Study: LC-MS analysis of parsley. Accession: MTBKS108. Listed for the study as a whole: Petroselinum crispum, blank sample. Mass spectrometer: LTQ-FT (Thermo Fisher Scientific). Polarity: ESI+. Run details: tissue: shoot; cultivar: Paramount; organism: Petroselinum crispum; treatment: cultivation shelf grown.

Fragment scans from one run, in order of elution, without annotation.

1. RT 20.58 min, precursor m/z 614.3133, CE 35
(187.8441 239)
(194.8290 112)
(350.3531 485)
(362.2155 256)
(373.3256 251)
(395.3309 999)
(405.8353 160)
(409.8664 65)
(411.9487 120)
(433.7541 138)
(445.2083 182)
(452.3636 160)
(469.9909 296)
(482.8933 65)
(485.4683 174)
(541.6346 158)
(561.3755 269)
(568.2048 152)
(596.2028 152)

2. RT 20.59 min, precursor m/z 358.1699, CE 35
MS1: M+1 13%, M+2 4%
(114.9759 76)
(115.9552 27)
(132.8956 18)
(151.1640 17)
(162.8876 53)
(197.0733 77)
(208.8348 133)
(226.1091 44)
(226.9911 24)
(229.0720 24)
(254.0708 15)
(255.1003 20)
(258.7611 213)
(259.8551 216)
(278.0844 21)
(283.3236 16)
(294.2959 113)
(294.9323 468)
(295.8563 999)
(296.8214 25)
(312.1415 19)
(313.1662 32)
(323.2173 25)
(329.1368 22)
(331.1855 17)
(340.3283 326)
(340.9691 438)
(341.8952 540)

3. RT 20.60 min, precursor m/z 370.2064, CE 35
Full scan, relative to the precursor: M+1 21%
(131.9993 999)
(132.9422 14)
(207.9345 28)
(239.1562 15)
(249.2751 25)
(266.1685 23)
(280.0648 12)
(288.7403 14)
(324.2494 11)
(327.0367 22)
(328.7939 12)
(352.0141 45)
(352.9035 21)

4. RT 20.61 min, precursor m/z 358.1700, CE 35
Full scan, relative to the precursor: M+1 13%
(115.0087 83)
(126.9150 12)
(132.9505 12)
(144.8826 13)
(150.1031 34)
(163.0556 16)
(178.8506 33)
(208.9738 111)
(226.0484 23)
(241.0120 28)
(258.9958 288)
(276.9125 27)
(294.3355 236)
(295.0348 999)
(339.3307 31)
(339.9567 47)
(340.8074 566)

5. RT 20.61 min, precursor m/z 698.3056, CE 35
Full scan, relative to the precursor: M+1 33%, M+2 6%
(224.0943 579)
(326.1634 999)
(357.8441 442)
(490.1096 343)
(565.3111 662)
(613.9790 676)
(680.1334 839)
(681.3171 370)

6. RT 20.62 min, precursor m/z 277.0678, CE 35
(96.9675 23)
(129.0595 16)
(132.0510 23)
(145.0718 20)
(147.8983 18)
(149.0326 34)
(160.9473 29)
(169.0483 18)
(171.1830 21)
(174.9062 59)
(177.1226 25)
(187.0146 92)
(189.1361 46)
(197.1143 16)
(198.9680 124)
(200.9776 44)
(205.0306 52)
(211.0359 71)
(217.1116 209)
(219.1820 29)
(230.9911 82)
(235.1585 999)
(236.0746 33)
(241.0437 94)
(248.2561 16)
(249.0907 44)
(258.1516 170)
(259.0591 334)

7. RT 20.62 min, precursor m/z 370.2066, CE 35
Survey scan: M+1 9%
(131.9705 999)
(266.0192 63)
(323.9126 19)
(325.8605 10)
(327.1517 26)
(334.1432 15)
(352.1989 27)

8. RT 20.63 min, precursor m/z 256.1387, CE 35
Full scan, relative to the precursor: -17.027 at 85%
(97.0249 12)
(114.0186 21)
(130.0927 15)
(155.0846 73)
(196.1688 10)
(210.1012 12)
(212.1498 12)
(215.0455 15)
(228.0774 14)
(238.9646 999)

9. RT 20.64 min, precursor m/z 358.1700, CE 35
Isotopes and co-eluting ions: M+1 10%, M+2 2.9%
(114.9583 61)
(132.9762 15)
(144.8292 12)
(150.0795 35)
(162.9350 27)
(178.8886 30)
(208.8430 140)
(225.9747 14)
(241.0060 23)
(257.7714 22)
(258.7249 329)
(276.8217 25)
(293.7366 41)
(294.9662 999)

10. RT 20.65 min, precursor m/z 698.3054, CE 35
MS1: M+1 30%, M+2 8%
(459.8385 427)
(502.2000 387)
(512.9810 999)
(557.9995 408)
(621.8611 409)
(680.6390 726)

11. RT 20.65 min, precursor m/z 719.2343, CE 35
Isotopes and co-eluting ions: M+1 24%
(280.2310 406)
(345.0692 145)
(355.2567 303)
(378.8713 624)
(395.2634 999)
(467.1971 380)
(526.5073 638)
(527.2053 416)
(553.2492 419)
(560.0216 430)
(590.3019 692)
(612.7803 145)
(672.9758 614)
(701.3456 918)

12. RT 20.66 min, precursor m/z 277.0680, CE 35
(115.1151 31)
(129.0672 88)
(133.1709 30)
(147.0906 35)
(147.9985 43)
(152.9033 28)
(161.1063 41)
(169.1889 30)
(187.0653 180)
(189.0247 108)
(198.9031 263)
(200.8817 71)
(204.9131 100)
(210.9421 160)
(215.9056 28)
(216.9321 383)
(218.9927 42)
(221.1504 71)
(231.1053 247)
(232.7731 61)
(235.2285 999)
(239.9494 32)
(240.7959 40)
(246.8896 30)
(249.2353 45)
(256.9715 49)
(259.1703 502)
(267.1581 28)

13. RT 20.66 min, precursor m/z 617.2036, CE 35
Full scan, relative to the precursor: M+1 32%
(291.0389 69)
(335.1808 49)
(339.1419 157)
(344.1447 88)
(348.9847 75)
(353.2114 65)
(379.2700 171)
(381.0229 367)
(384.9288 110)
(390.9395 53)
(407.1441 128)
(409.0673 439)
(424.4338 166)
(425.2724 999)
(455.2454 715)
(465.3123 187)
(483.1097 40)
(521.4036 461)
(541.4172 177)
(546.3481 113)
(598.9341 457)
(599.6477 65)
(611.4574 87)

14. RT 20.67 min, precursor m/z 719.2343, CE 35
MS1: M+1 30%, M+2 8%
(301.3014 227)
(360.1245 257)
(457.2177 402)
(475.0449 646)
(489.9943 69)
(491.3830 227)
(493.1359 69)
(510.7770 144)
(514.6835 421)
(516.1205 100)
(540.0392 389)
(564.0583 729)
(569.0393 189)
(572.2766 128)
(620.8697 280)
(688.9141 999)
(701.3563 204)

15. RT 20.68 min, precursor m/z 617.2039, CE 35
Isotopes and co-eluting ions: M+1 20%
(276.2469 41)
(293.3015 97)
(319.0951 40)
(359.2382 132)
(361.0168 52)
(379.0120 228)
(394.7799 105)
(409.2867 561)
(413.1918 200)
(425.1462 999)
(436.3428 90)
(454.9838 359)
(457.1369 138)
(467.5719 98)
(485.1710 218)
(496.9429 64)
(510.1049 113)
(510.9722 115)
(519.1808 78)
(540.4198 218)
(571.0763 70)
(598.3774 147)
(599.0797 414)

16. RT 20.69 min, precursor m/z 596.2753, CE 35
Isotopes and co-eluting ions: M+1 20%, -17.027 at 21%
(300.8094 728)
(319.7972 544)
(333.3709 228)
(348.1583 366)
(358.1136 373)
(378.2487 171)
(392.2983 126)
(403.4040 294)
(404.1654 206)
(418.0727 343)
(420.1741 933)
(445.3846 373)
(463.0397 115)
(480.2247 171)
(485.9766 458)
(498.5486 441)
(520.0828 183)
(536.0612 368)
(550.1331 971)
(552.1470 687)
(577.2510 999)
(578.4661 103)

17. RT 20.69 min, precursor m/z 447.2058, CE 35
(152.0855 80)
(153.1749 222)
(239.0375 737)
(266.1315 70)
(298.0281 120)
(312.9580 133)
(314.1192 224)
(318.1857 118)
(324.0878 131)
(331.0398 129)
(340.3452 92)
(342.3768 497)
(345.2157 165)
(347.2566 75)
(357.0024 215)
(366.2964 539)
(371.0993 72)
(380.7358 161)
(384.9533 65)
(401.1574 557)
(410.1693 75)
(410.9263 112)
(419.0854 80)
(426.9450 258)
(428.9527 999)
(431.4442 77)
(437.7368 177)
(439.4585 75)

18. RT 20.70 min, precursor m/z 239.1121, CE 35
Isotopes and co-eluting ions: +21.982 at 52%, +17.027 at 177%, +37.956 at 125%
(84.9757 21)
(124.9857 11)
(127.0357 100)
(129.1259 11)
(133.1354 29)
(143.0284 27)
(144.9986 263)
(154.9347 20)
(162.9003 999)
(165.1644 21)
(166.9986 25)
(177.0179 34)
(181.1534 29)
(185.0126 78)
(193.0775 60)
(193.9456 11)
(194.9974 53)
(197.9205 15)
(202.9311 163)
(211.1171 23)
(215.9086 34)
(221.0926 289)

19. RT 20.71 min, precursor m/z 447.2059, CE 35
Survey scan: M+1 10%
(163.0570 153)
(182.1491 173)
(208.8559 121)
(230.7565 150)
(238.8656 165)
(263.1652 86)
(267.2293 125)
(293.1861 135)
(297.1259 97)
(313.0566 282)
(330.0927 157)
(342.2683 918)
(343.1378 974)
(347.2201 111)
(356.9396 147)
(359.3071 108)
(360.4032 146)
(384.4569 199)
(388.1703 180)
(401.0837 498)
(405.2828 161)
(412.2802 182)
(417.2297 354)
(425.9020 195)
(427.2384 86)
(429.1920 999)
(431.0653 118)
(437.8513 333)

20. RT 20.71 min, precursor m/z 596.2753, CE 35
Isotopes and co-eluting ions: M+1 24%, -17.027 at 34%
(176.9709 87)
(323.1564 149)
(324.1920 244)
(357.9063 153)
(386.9279 98)
(387.9009 119)
(396.0477 163)
(410.1797 120)
(429.6703 226)
(434.2213 131)
(448.8060 282)
(451.3832 87)
(464.2084 999)
(465.3275 189)
(478.1974 118)
(483.2528 155)
(488.2054 75)
(498.1351 109)
(506.2747 504)
(530.2992 448)
(551.2439 129)
(552.1391 66)
(560.3635 287)
(567.9235 82)
(577.2827 211)
(578.3629 313)

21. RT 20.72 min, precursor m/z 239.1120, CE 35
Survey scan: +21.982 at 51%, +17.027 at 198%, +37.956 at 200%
(84.8827 21)
(87.0116 13)
(96.9839 17)
(110.9815 42)
(118.9535 33)
(127.0086 97)
(133.0041 42)
(137.1017 33)
(143.0980 16)
(145.0351 178)
(151.1071 19)
(155.0279 29)
(162.9341 999)
(164.0300 13)
(165.0888 31)
(177.1667 48)
(179.0497 27)
(181.0424 18)
(183.0121 16)
(185.0387 73)
(193.0936 61)
(195.0726 21)
(198.0889 27)
(203.0570 136)
(211.0813 46)
(211.8572 12)
(221.0615 317)
(222.0099 16)

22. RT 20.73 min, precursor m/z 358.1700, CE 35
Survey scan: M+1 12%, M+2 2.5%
(105.9296 26)
(115.0311 58)
(116.1169 70)
(150.0762 35)
(151.0702 51)
(197.0762 159)
(226.0059 61)
(254.0681 52)
(255.0638 64)
(258.7251 370)
(259.8088 456)
(265.1295 28)
(293.3670 31)
(294.2757 136)
(295.1281 974)
(295.9935 999)
(301.9726 55)
(313.7040 28)
(314.6613 49)
(318.0474 40)
(327.1829 40)
(329.0129 59)
(338.1123 27)
(339.1049 41)
(341.2384 210)
(341.8658 750)
(349.8501 42)
(350.6890 27)

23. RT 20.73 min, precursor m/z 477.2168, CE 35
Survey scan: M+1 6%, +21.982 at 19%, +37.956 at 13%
(143.0608 70)
(202.9585 85)
(239.0496 999)
(247.0649 130)
(295.1524 97)
(307.2959 241)
(314.1885 82)
(325.2469 174)
(329.0869 142)
(340.9426 54)
(345.1503 164)
(345.8433 61)
(355.9912 183)
(357.1908 49)
(361.0554 78)
(362.1627 119)
(379.2467 417)
(387.1737 157)
(390.2339 63)
(395.7725 145)
(398.0424 87)
(399.8652 57)
(401.0182 190)
(417.3745 211)
(431.2940 186)
(435.9207 139)
(460.4001 111)
(467.4484 77)

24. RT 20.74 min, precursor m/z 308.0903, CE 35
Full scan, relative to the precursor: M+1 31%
(129.9708 27)
(144.0117 26)
(161.9919 219)
(178.9878 999)
(197.8119 12)
(205.9579 26)
(232.9815 150)
(243.9897 24)
(245.1726 13)
(261.8181 25)
(272.1155 17)
(290.1823 77)
(291.1553 13)
(298.7048 20)

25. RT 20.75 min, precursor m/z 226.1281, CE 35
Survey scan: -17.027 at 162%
(120.0244 11)
(162.8908 168)
(179.9983 54)
(197.9598 12)
(208.9794 999)
(210.0912 14)

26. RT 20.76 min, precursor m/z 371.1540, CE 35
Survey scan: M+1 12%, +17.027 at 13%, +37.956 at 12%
(128.9938 12)
(131.9778 999)
(133.1398 164)
(162.9270 37)
(172.8889 19)
(209.0656 39)
(237.0074 25)
(239.0158 123)
(241.1682 16)
(249.1514 13)
(259.2586 23)
(266.9877 112)
(273.2373 11)
(282.8832 16)
(283.8657 20)
(288.8828 18)
(290.8861 12)
(295.1058 13)
(297.1863 23)
(298.1131 18)
(299.1833 22)
(325.0240 84)
(326.9540 51)
(343.3419 24)
(353.3957 81)
(354.1956 14)
(355.0971 37)
(362.7642 19)

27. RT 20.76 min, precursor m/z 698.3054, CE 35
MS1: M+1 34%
(356.9854 614)
(395.0659 312)
(460.9356 999)
(462.8511 311)
(465.1084 636)
(477.4061 295)
(504.7489 494)
(584.3602 202)
(595.1944 153)
(601.4715 156)
(645.4706 309)

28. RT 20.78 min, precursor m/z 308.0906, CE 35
(129.9240 62)
(143.8967 31)
(162.0324 269)
(178.9616 999)
(197.9930 17)
(205.9858 29)
(233.0724 163)
(242.8181 15)
(243.9376 38)
(245.0311 11)
(262.0336 41)
(272.0735 14)
(275.7474 26)
(289.9932 86)
(291.1383 23)

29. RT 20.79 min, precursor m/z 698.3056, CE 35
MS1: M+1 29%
(298.9529 155)
(302.9063 273)
(368.9754 249)
(391.3184 272)
(449.4127 244)
(489.1612 72)
(489.9388 193)
(491.0577 149)
(509.0563 285)
(536.8646 180)
(602.6196 587)
(609.0173 192)
(638.4270 343)
(654.2982 999)
(663.4722 938)

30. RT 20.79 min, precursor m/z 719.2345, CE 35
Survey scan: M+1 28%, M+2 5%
(346.0668 445)
(376.0799 237)
(378.2046 291)
(482.3401 815)
(493.1885 639)
(527.1124 999)
(587.6499 252)
(622.2380 139)
(676.2328 195)

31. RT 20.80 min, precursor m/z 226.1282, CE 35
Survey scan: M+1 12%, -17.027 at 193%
(120.0482 10)
(152.0581 13)
(163.0263 111)
(179.8807 30)
(185.0274 12)
(198.1450 29)
(205.2192 14)
(208.2091 301)
(208.9548 999)
(209.9904 16)

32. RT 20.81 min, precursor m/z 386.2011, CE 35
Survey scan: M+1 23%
(115.1551 52)
(119.8911 62)
(132.0569 181)
(165.1080 121)
(207.1247 50)
(222.9669 56)
(224.0436 324)
(230.1771 106)
(232.1080 161)
(254.0624 105)
(272.1968 111)
(289.2711 133)
(292.2277 52)
(293.1492 75)
(295.0701 592)
(298.3515 101)
(312.8426 66)
(315.3676 48)
(319.1940 247)
(320.3850 84)
(321.9297 87)
(325.7152 45)
(334.3260 71)
(342.2066 184)
(368.1694 999)
(369.1189 188)
(371.0601 101)
(377.1641 428)

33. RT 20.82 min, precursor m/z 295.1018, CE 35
(96.9669 270)
(114.9492 470)
(133.0359 189)
(144.9837 217)
(162.9116 52)
(169.1602 70)
(174.9729 62)
(190.1413 460)
(198.8781 64)
(205.0306 599)
(214.1161 319)
(217.1326 85)
(223.0914 59)
(227.1365 43)
(228.1389 999)
(229.1984 67)
(236.9908 44)
(241.0258 214)
(248.1682 65)
(248.9700 261)
(250.2682 260)
(259.1483 464)
(266.9449 120)
(268.1909 47)
(271.2151 640)
(276.2229 316)
(277.1968 527)
(278.1499 55)

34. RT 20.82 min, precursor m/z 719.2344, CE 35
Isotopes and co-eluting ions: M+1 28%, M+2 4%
(424.2062 128)
(424.9031 528)
(455.1094 305)
(497.9127 294)
(513.0167 193)
(552.8910 565)
(584.5958 218)
(587.2800 779)
(684.1666 474)
(686.9069 999)
(688.1407 191)

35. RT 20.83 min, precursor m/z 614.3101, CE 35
(181.1396 17)
(208.8147 13)
(262.2130 27)
(337.1908 66)
(355.0860 298)
(356.1403 399)
(408.9367 14)
(410.1981 12)
(421.7446 12)
(422.4200 15)
(434.1617 43)
(438.2327 15)
(443.8725 10)
(467.2372 26)
(470.1262 12)
(480.2404 11)
(482.8820 20)
(484.2007 339)
(485.3322 999)
(518.3723 48)
(534.4685 48)
(539.2685 49)
(550.4804 27)
(568.5598 12)
(570.1713 13)
(596.2632 163)

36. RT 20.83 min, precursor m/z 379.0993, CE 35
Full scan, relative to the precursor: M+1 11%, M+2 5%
(130.0427 26)
(152.0658 39)
(179.0334 27)
(246.2329 32)
(247.0652 72)
(248.1460 18)
(251.3079 43)
(255.1899 43)
(265.9299 24)
(276.1287 19)
(276.9555 31)
(289.9750 63)
(292.2431 36)
(297.9646 35)
(303.3240 14)
(310.3170 12)
(315.2450 17)
(318.3444 23)
(320.1787 17)
(332.9767 66)
(334.1153 110)
(336.0220 999)
(351.1728 38)
(352.3627 19)
(361.3406 61)
(362.0745 245)
(363.0885 16)
(371.8053 21)

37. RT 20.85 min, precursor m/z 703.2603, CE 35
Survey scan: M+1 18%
(358.3023 374)
(363.1464 186)
(432.2418 283)
(469.4407 999)
(491.1306 366)
(495.2648 288)
(499.3510 111)
(513.1026 351)
(536.9763 356)
(541.0712 220)
(554.5662 549)
(659.3082 88)
(685.0714 333)

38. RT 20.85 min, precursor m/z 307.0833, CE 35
(129.9600 999)
(130.9717 19)
(177.0483 12)
(179.0693 30)
(200.9686 17)
(204.0555 12)
(208.8504 15)
(231.0229 42)
(233.1627 16)
(235.1560 20)
(238.0455 12)
(247.2555 25)
(261.0471 67)
(270.1475 15)
(276.2152 26)
(277.2163 16)
(288.1135 24)
(289.0899 82)
(290.0348 12)
(299.2643 51)

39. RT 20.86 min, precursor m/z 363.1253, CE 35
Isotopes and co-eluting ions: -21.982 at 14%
(200.1677 156)
(208.9969 65)
(229.2006 101)
(231.0359 728)
(233.0564 73)
(240.1036 66)
(259.1784 407)
(261.0807 209)
(271.1961 84)
(273.1107 352)
(273.9802 89)
(275.0835 532)
(276.2102 66)
(284.9337 58)
(287.1298 120)
(294.2592 81)
(296.2925 144)
(298.7588 99)
(301.1078 128)
(303.1577 62)
(315.1931 183)
(316.3023 166)
(317.1569 467)
(318.2846 138)
(318.9930 249)
(333.2903 426)
(344.1816 963)
(345.0856 999)

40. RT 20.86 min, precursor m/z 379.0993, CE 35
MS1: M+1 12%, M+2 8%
(176.0259 15)
(217.1617 13)
(237.1406 15)
(246.8448 37)
(248.1632 13)
(251.2903 20)
(259.1084 22)
(265.1767 15)
(272.1804 14)
(277.1923 27)
(278.0435 42)
(289.9914 51)
(291.0169 19)
(295.2672 18)
(299.9296 16)
(302.1471 35)
(304.0192 15)
(316.0880 27)
(318.2523 35)
(329.8491 22)
(332.1752 16)
(333.1990 40)
(334.1062 94)
(335.9879 999)
(360.9803 37)
(362.0966 72)
(366.2323 13)
(370.4522 59)

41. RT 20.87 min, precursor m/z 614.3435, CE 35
(259.0594 11)
(274.2399 21)
(299.0921 15)
(337.2392 16)
(341.8967 11)
(353.2982 17)
(355.1517 679)
(356.2310 859)
(382.1765 23)
(393.7485 14)
(410.0397 30)
(411.3672 12)
(432.2402 22)
(437.7504 17)
(444.1641 13)
(452.2330 10)
(467.4417 75)
(484.1995 381)
(485.2252 999)
(539.0182 14)
(567.8925 18)
(595.0936 12)
(596.2490 286)
(597.2923 10)

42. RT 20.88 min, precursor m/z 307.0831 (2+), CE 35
(129.9377 999)
(131.1443 22)
(161.9611 17)
(179.0311 14)
(208.9575 20)
(219.2923 24)
(230.9652 33)
(235.0410 16)
(242.6978 273)
(244.1026 13)
(247.1454 15)
(260.7901 69)
(269.6046 323)
(275.6403 417)
(278.4629 13)
(288.3398 27)
(289.1480 52)
(289.9591 18)
(298.5966 809)
(299.2208 133)
(355.1366 987)
(356.2105 113)
(381.1009 72)
(409.1520 171)
(466.2299 19)
(484.1693 644)
(485.3154 74)
(538.2393 150)

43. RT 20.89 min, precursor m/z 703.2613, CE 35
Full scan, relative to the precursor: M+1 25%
(362.1223 187)
(362.9723 999)
(434.8989 177)
(467.1147 187)
(481.2897 429)
(483.8389 966)
(491.1104 425)
(567.1188 685)
(567.8869 187)
(581.3747 514)
(656.8861 548)
(659.9409 135)
(685.2151 310)

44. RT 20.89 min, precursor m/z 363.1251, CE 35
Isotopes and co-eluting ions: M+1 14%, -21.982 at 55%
(189.2247 143)
(197.0860 93)
(200.0457 70)
(212.9746 83)
(229.0829 546)
(231.1307 816)
(235.0682 72)
(247.0253 112)
(255.1897 156)
(261.0326 78)
(273.1870 149)
(275.0641 296)
(280.9866 150)
(282.0378 179)
(299.2030 95)
(301.1466 322)
(314.7757 129)
(317.0926 330)
(319.7135 195)
(321.3191 184)
(323.0878 69)
(326.6995 89)
(328.0507 131)
(333.1270 246)
(335.1111 68)
(344.1935 425)
(345.1462 999)
(346.2443 134)

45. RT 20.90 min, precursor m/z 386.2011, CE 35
(130.1314 50)
(182.1795 115)
(183.0856 64)
(197.9474 79)
(220.7839 84)
(224.0970 81)
(238.9950 102)
(248.9709 55)
(251.1936 74)
(255.1290 144)
(258.2567 231)
(259.3087 457)
(280.1045 96)
(281.9370 999)
(294.8467 243)
(296.1314 129)
(304.1456 118)
(305.3123 105)
(306.0855 49)
(311.0907 95)
(314.8318 145)
(318.6949 97)
(340.3641 114)
(350.1938 217)
(365.1959 184)
(368.1508 217)
(369.2303 119)
(376.7541 56)

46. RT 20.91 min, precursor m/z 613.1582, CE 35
(355.1221 862)
(409.1851 51)
(466.1429 55)
(484.2417 999)
(538.2154 33)
(595.2811 231)

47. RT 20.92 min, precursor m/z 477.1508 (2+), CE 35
(307.1540 999)
(345.0638 13)
(372.9577 12)
(409.4036 19)
(433.1129 14)
(459.4290 11)
(484.2425 11)
(613.1911 98)

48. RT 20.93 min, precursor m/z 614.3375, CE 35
(231.1479 15)
(338.1688 13)
(355.1208 541)
(356.1478 636)
(409.1636 10)
(410.2130 70)
(444.3119 30)
(452.0327 10)
(466.5161 14)
(467.3518 19)
(484.2445 439)
(485.2853 999)
(539.3104 35)
(569.1775 18)
(578.4092 25)
(596.2162 385)
(597.1516 13)

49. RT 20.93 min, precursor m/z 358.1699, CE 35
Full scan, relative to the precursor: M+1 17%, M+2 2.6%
(115.0704 41)
(147.9361 38)
(162.9049 45)
(179.9722 60)
(196.1281 47)
(197.8234 106)
(209.8287 33)
(210.9715 39)
(212.0601 34)
(213.0868 89)
(227.2294 34)
(255.9221 169)
(259.1746 87)
(271.1587 134)
(272.0014 35)
(288.8565 113)
(294.1463 467)
(294.9083 110)
(295.9026 222)
(296.9040 320)
(306.8489 155)
(315.3094 75)
(324.0575 194)
(324.9332 999)
(337.2532 140)
(341.3884 331)
(342.1014 349)
(342.9179 956)

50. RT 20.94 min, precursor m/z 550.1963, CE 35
(308.3022 91)
(312.3006 132)
(342.2095 547)
(346.3036 126)
(394.2360 244)
(395.2747 168)
(401.6556 467)
(403.2780 657)
(417.8943 304)
(420.2637 79)
(421.0084 999)
(460.1191 356)
(484.7890 544)
(503.6781 108)
(505.9012 114)
(518.0566 445)

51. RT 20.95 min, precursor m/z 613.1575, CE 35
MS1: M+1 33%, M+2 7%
(230.9756 13)
(355.1730 858)
(409.2675 38)
(466.2431 51)
(484.2001 999)
(538.1920 36)
(595.2361 230)
